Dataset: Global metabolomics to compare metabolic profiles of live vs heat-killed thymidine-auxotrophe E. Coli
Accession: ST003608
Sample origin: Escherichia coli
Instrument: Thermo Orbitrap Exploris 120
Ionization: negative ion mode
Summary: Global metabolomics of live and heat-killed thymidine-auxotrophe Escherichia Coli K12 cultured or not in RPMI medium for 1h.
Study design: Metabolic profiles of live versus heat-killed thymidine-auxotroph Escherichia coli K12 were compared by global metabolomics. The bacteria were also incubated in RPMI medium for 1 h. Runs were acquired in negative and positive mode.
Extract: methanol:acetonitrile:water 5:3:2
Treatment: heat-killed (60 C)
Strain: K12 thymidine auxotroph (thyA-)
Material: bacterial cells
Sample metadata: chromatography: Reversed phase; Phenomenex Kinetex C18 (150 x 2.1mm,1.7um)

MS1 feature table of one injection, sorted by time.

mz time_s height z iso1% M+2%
318.905 130 2.7e5 - - -
183.139 130 2.6e5 - - -
480.119 130 2.1e5 - - -
213.186 130 1.7e5 - - -
665.449 130 2.5e5 - - -
87.009 130 1.8e5 - - -
80.002 130 1.7e5 - - -
423.145 131 2.5e5 - - -
91.022 131 5.5e5 - - -
513.238 131 1.9e5 - - -
595.371 131 1.8e5 - - -
662.477 131 1.6e5 - - -
585.360 131 1.5e5 - - -
527.253 131 5.4e5 - - -
314.078 131 5.3e5 - - -
353.207 131 4.7e5 - - -
315.076 131 4.7e5 - - -
297.047 131 3.7e5 - - -
703.594 131 3.7e5 - - -
645.532 131 4.2e5 - - -
579.412 131 3.5e5 - - -
545.264 131 2.8e5 - - -
593.390 131 2.2e5 - - -
390.293 131 1.6e5 - - -
647.306 131 1.6e5 - - -
135.043 131 1.5e5 - - -
378.294 132 5.9e5 - - -
418.344 132 4.5e5 - - -
92.928 132 4.5e5 - - -
405.286 132 4.3e5 - - -
94.925 132 3.6e5 - - -
160.038 132 3.3e5 - - -
390.276 132 2.4e5 - - -
785.669 132 2.3e5 - - -
216.854 132 2.0e5 - - -
519.404 132 1.4e5 - - -
727.632 132 1.3e5 - - -
737.625 132 1.0e5 - - -
474.388 132 6.7e5 - - -
331.284 132 4.8e5 - - -
439.256 132 3.2e5 - - -
470.286 132 2.5e5 - - -
703.511 132 1.9e5 - - -
595.450 132 1.9e5 - - -
295.086 132 1.2e5 - - -
463.328 132 1.2e5 - - -
547.422 132 5.1e5 - - -
915.548 132 4.4e5 - - -
134.897 132 3.3e5 - - -
125.900 132 2.7e5 - - -
281.249 132 2.4e5 - - -
372.294 132 2.2e5 - - -
97.579 132 1.9e5 - - -
389.287 132 6.5e5 - - -
347.262 132 6.5e5 1 27 -
509.261 132 6.1e5 1 29 -
597.368 132 6.0e5 1 32 -
641.572 132 4.7e5 - - -
387.294 132 3.8e5 - - -
492.273 132 3.3e5 - - -
704.595 132 3.0e5 - - -
455.277 132 2.7e5 - - -
379.235 132 1.8e5 - - -
947.778 132 1.5e5 - - -
703.597 133 3.9e5 - - -
307.205 133 3.6e5 - - -
116.070 133 3.1e5 - - -
629.028 133 2.5e5 - - -
419.169 133 2.0e5 - - -
527.274 133 1.8e5 - - -
501.220 133 1.6e5 - - -
239.165 133 1.2e5 - - -
404.328 133 1.9e5 - - -
503.162 133 1.6e5 - - -
289.165 133 1.6e5 - - -
408.269 133 6.2e5 - - -
457.212 133 4.2e5 - - -
308.198 133 4.2e5 - - -
678.451 133 2.3e5 - - -
779.517 133 2.1e5 - - -
604.983 133 1.9e5 - - -
612.331 133 1.8e5 - - -
240.077 133 1.7e5 - - -
283.228 133 1.6e5 - - -
653.358 134 7.0e5 - - -
412.173 134 5.0e5 - - -
155.002 134 4.2e5 - - -
241.073 134 3.9e5 - - -
345.283 134 3.4e5 - - -
93.824 134 2.4e5 - - -
434.168 134 1.4e5 - - -
307.200 134 5.7e5 - - -
779.590 134 4.8e5 - - -
166.994 134 3.5e5 - - -
613.560 134 3.0e5 - - -
407.283 134 2.9e5 - - -
437.249 134 2.5e5 - - -
77.955 134 1.9e5 - - -
734.615 134 1.7e5 - - -
76.300 134 1.5e5 - - -
